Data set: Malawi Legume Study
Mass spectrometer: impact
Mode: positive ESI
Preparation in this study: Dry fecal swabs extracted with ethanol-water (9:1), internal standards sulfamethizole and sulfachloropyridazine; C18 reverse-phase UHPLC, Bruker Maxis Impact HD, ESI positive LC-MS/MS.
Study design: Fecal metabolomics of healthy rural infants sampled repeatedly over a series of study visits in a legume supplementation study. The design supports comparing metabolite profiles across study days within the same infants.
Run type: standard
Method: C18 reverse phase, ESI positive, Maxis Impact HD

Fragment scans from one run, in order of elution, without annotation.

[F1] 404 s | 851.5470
851.545 100
848.573 11
849.592 10
805.507 7
807.544 7
723.862 7
545.235 7
847.613 7
638.755 7
847.577 7
618.847 6
288.006 6
157.070 6
352.891 5
520.357 5
135.005 5
285.814 5
311.105 5
501.921 5
587.491 5
337.104 5
524.973 5

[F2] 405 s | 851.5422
851.540 100
805.528 17
847.594 11
244.149 8
780.526 7
737.848 6
848.611 5
463.875 5
661.438 5
322.995 5
613.363 5
705.044 5
812.442 5
224.917 5
233.068 5
297.910 5
331.894 5
361.023 5
584.891 5
152.967 4
429.274 4
577.496 4

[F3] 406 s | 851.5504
851.540 100
283.025 14
104.858 12
233.042 11
493.391 11
249.114 10
416.227 10
186.111 10
265.089 10
805.576 10
471.322 9
517.198 9
568.965 9
704.098 9
731.261 9
847.595 9
512.190 9
772.658 9
140.068 8
493.946 8
671.274 8
184.079 8

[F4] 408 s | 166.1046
124.087 100
148.089 14
84.962 13
124.049 10
140.082 8
144.001 8
126.966 7
107.053 6
108.048 6
108.994 6
125.094 6
125.984 6
125.073 5

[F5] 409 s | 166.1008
166.099 100
124.087 68
125.087 8
149.070 6
142.007 6
107.968 5
105.900 5
84.960 4
151.009 4

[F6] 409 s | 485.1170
485.116 100
337.107 16
482.410 14
313.263 13
261.957 10
133.082 10
80.950 10
381.950 8
126.025 8
220.942 8
343.077 8
332.811 7
299.265 7
439.840 7
209.110 7
231.059 7
380.226 7
129.071 7
140.069 7
381.220 7
216.921 6
358.070 6

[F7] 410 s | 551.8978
244.177 100
421.914 100
224.951 91
233.184 89
551.895 89
251.048 83
77.059 77
101.097 77
317.999 77
408.275 74
186.124 71
268.943 71
491.941 71
535.318 71
117.084 69
449.004 69
176.101 63
360.253 63
365.108 60
549.299 60
262.065 57
286.964 57

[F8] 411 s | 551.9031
117.099 100
99.045 96
233.176 94
135.012 83
175.132 71
462.264 69
229.965 67
252.044 67
206.895 65
182.080 62
546.307 62
123.043 60
471.313 56
133.087 54
287.133 52
487.281 50
494.856 48
87.047 46
209.078 46
234.176 46
423.188 46
337.123 44

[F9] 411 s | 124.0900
124.088 100
79.057 1
107.071 1

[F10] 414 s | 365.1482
164.988 100
348.294 97
152.016 91
352.399 84
197.069 81
243.095 75
216.985 72
251.092 69
286.109 62
230.921 59
235.942 59
322.107 56
237.103 53
299.157 50

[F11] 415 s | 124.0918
83.061 100
122.042 68

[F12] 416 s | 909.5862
909.587 100
905.651 20
204.087 12
864.574 11
863.589 11
87.043 9
906.626 9
337.113 8
112.121 7
398.857 6
415.112 6
88.047 6
792.394 6
884.784 6
146.075 6
179.087 6
226.944 6
861.270 6
906.497 6
724.368 6
221.143 5
436.933 5

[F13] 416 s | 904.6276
904.624 100
87.045 53
863.573 27
163.147 16
801.420 15
539.474 14
898.066 14
204.093 12
728.802 12
677.001 12
645.047 11
714.797 11
151.015 11
652.007 10
693.034 10
897.824 10
470.151 10
578.249 10
674.063 10
736.864 10
839.723 10
447.113 9

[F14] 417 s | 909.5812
909.577 100
805.543 12
863.576 10
381.081 7
905.649 7
191.015 5
450.273 5
789.760 5
204.090 5
389.117 5
791.082 5
556.600 5
795.483 4
256.132 4
171.012 4
905.580 4
647.529 4
906.649 4
283.016 4
317.072 4
439.223 4
497.228 4

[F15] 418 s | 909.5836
909.586 100
87.046 15
863.571 15
905.640 15
793.299 9
89.058 9
215.066 8
183.059 7
610.026 7
445.941 6
906.463 6
151.104 6
199.130 6
719.843 6
863.484 6
908.056 6
502.897 6
623.325 6
275.100 5
285.157 5
444.111 5
470.305 5

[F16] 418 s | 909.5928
909.592 100
863.578 17
906.644 17
905.633 13
168.066 10
709.070 9
140.073 8
907.656 8
620.618 7
809.591 7
264.267 7
224.137 7
546.839 7
793.477 7
434.928 6
479.225 6
805.593 6
285.125 6
394.020 6
261.177 6
397.913 6
481.843 6

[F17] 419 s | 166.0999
124.087 100
166.099 79
125.073 21
126.079 9
101.022 5
107.061 5
109.054 5
160.972 5
151.014 5
127.087 4

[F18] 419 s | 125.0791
84.961 100
115.965 37
83.058 31
116.966 29

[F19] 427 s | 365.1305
363.175 100
226.956 97
324.810 88
151.097 85
177.089 76
231.225 76
269.044 74
265.118 65
349.312 65
227.163 59
191.998 56
292.115 56
306.085 53
86.096 47

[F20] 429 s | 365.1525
165.078 100
280.821 66
340.228 57
95.086 55
193.089 55
249.022 55
292.109 52
349.302 52
360.774 45
361.065 41
80.947 36

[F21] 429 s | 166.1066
124.088 100
125.072 14
85.105 5
123.086 5

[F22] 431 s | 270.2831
270.282 100
95.084 13
230.145 12
101.038 10
220.001 9
189.115 9
190.100 9
85.028 8
116.109 8
214.105 8
171.052 7
191.108 7
134.996 7
231.150 7
148.084 6
251.134 6
176.083 6
208.041 6
251.955 6
200.037 5
215.090 5

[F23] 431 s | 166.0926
124.090 100
144.001 12
102.978 11
149.093 11
125.094 10
83.059 9
84.045 8
126.105 6

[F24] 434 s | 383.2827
383.283 100
173.073 8
259.983 8
170.055 8
273.158 8
141.164 7
153.030 7
219.028 6
369.248 6
147.114 5
205.131 5
381.121 5
362.156 5

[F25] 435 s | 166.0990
166.098 100
124.087 64
125.089 17
137.110 7
107.060 6
162.007 6
85.042 5
122.082 4
125.991 4
84.960 4
82.026 4

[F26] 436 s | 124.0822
83.060 100

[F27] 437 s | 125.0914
84.047 100
107.061 73
108.064 56
115.966 42

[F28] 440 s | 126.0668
126.067 100
119.998 28

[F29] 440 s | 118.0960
100.115 100
78.986 90

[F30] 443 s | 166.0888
124.089 100
148.092 12
125.072 8
81.047 7
84.044 6
123.093 6
151.021 6
122.058 5
151.053 5
149.076 5

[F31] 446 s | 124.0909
124.088 100
83.061 2
92.122 1
82.064 1

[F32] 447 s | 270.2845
270.285 100
109.081 14
187.072 8
85.104 8
230.975 8
175.099 7
211.101 7
230.145 7
202.959 5

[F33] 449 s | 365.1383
365.141 100
226.953 10
135.087 6
363.336 4
217.943 4
162.916 4
285.340 4
277.109 4
276.205 3
306.259 3
292.160 3
118.972 3
181.126 3
243.103 3
325.089 3
363.183 3

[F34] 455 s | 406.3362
406.332 100
360.335 25
184.082 13
130.040 12
185.120 12
193.112 12
82.944 11
233.919 11
120.083 10
278.145 10
124.078 9
345.181 9
233.023 9
182.078 9
338.105 8
401.009 8
207.971 7
329.872 7
378.111 7
290.946 7
388.189 7
154.994 6

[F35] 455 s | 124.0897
124.088 100
107.060 2
83.061 2
84.047 2
80.051 1
122.102 1

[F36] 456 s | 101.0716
101.072 100
83.085 29

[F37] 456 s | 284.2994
284.297 100
80.946 8
160.088 8
172.079 7
221.069 7
239.138 7
247.240 7
126.059 6
240.170 6
269.143 6
82.944 6
223.921 6
266.095 6
242.294 5

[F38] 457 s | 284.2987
284.299 100
259.903 5
88.076 5
258.175 4
214.221 4
265.181 3
83.087 3
80.945 2
227.083 2

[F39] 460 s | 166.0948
124.088 100
148.092 11
125.070 8
84.043 5

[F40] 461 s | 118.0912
76.932 100

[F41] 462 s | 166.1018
124.088 100
166.101 84
148.089 20
125.083 12
150.072 9
84.046 9
122.089 5
124.067 5
121.068 4
123.077 4

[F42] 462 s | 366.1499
366.145 100
149.025 49
260.999 30
293.133 22
127.077 21
364.199 21
165.078 20
169.055 20
322.068 17
204.065 16
311.160 16
182.090 15
319.909 15

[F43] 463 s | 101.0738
101.073 100
84.092 7
83.088 5

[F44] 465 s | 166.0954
124.088 100
125.074 13
83.063 6
138.101 6
81.045 5
136.992 5
151.000 5
148.082 4
126.075 4

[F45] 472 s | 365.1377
365.142 100
169.201 6
251.046 6
344.957 6
115.070 5
350.187 5
278.012 4
335.283 4
242.856 4
203.118 4
329.224 4
305.322 4
226.950 3
294.980 3
363.251 3
178.902 3
268.151 3
322.091 3
311.139 3

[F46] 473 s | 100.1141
100.111 100
97.009 52
79.000 47
93.002 47
83.087 38
97.105 38

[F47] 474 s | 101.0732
101.073 100
85.030 6
99.007 4

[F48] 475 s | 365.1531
170.037 100
163.081 91
334.319 78
177.027 72
288.712 69
189.093 66
278.114 66
101.074 62
324.375 59
305.123 53

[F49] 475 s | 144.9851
121.967 100
144.985 74
104.047 30
116.973 15
117.967 8
85.036 5
131.964 5

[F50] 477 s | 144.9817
121.968 100
144.982 32
104.047 31
85.044 13
118.092 6
131.963 5
132.929 5
123.948 4
129.033 4

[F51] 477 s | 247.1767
124.088 100
212.145 12
165.116 8
178.109 8
125.092 8
221.151 7
135.970 5
149.075 5
108.067 5
178.999 5
107.062 4
163.097 4
125.075 4
205.140 4

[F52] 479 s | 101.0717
101.072 100
83.085 4

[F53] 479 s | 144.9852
121.968 100
144.985 35
131.961 11
103.047 8
104.046 8
133.967 7
117.074 5
85.041 5
76.931 4
119.974 4

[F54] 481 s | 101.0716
101.072 100
83.086 11

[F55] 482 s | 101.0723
101.072 100
83.086 18
98.007 14
74.936 7

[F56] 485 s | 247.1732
124.088 100
204.119 17
125.084 15
189.119 9
187.101 9
124.121 8
176.043 8
169.092 8
212.886 8
162.101 7
139.094 7
206.140 7
219.981 7
165.111 6
166.116 6
148.088 5
155.964 5

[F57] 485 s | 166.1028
166.099 100
124.089 98
125.089 12
148.090 12
149.073 9
107.063 7
112.091 6
83.059 4
94.065 4
123.089 4

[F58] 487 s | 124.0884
124.089 100
83.061 1
94.979 1
116.967 1
107.061 1

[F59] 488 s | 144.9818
121.968 100
144.982 21
131.959 11
85.041 10
104.045 7
123.969 4

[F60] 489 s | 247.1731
124.088 100
206.144 12
125.092 12
175.088 7
165.115 6
235.909 5
206.085 5
230.025 5
124.058 4
165.098 4
185.896 4

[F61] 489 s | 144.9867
121.967 100
144.985 27
104.046 20
131.962 8
102.077 5
129.019 5

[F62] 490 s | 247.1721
124.087 100
125.092 15
118.837 8
208.105 7
95.052 6
166.175 6
206.139 5
165.117 5

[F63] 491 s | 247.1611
124.089 100
125.089 25
247.164 11
206.143 9
148.087 9
187.110 8
124.117 8
80.949 7
229.091 6
205.125 6
147.816 5
205.151 5
177.103 5
162.909 5
222.980 5
223.011 5
180.990 4
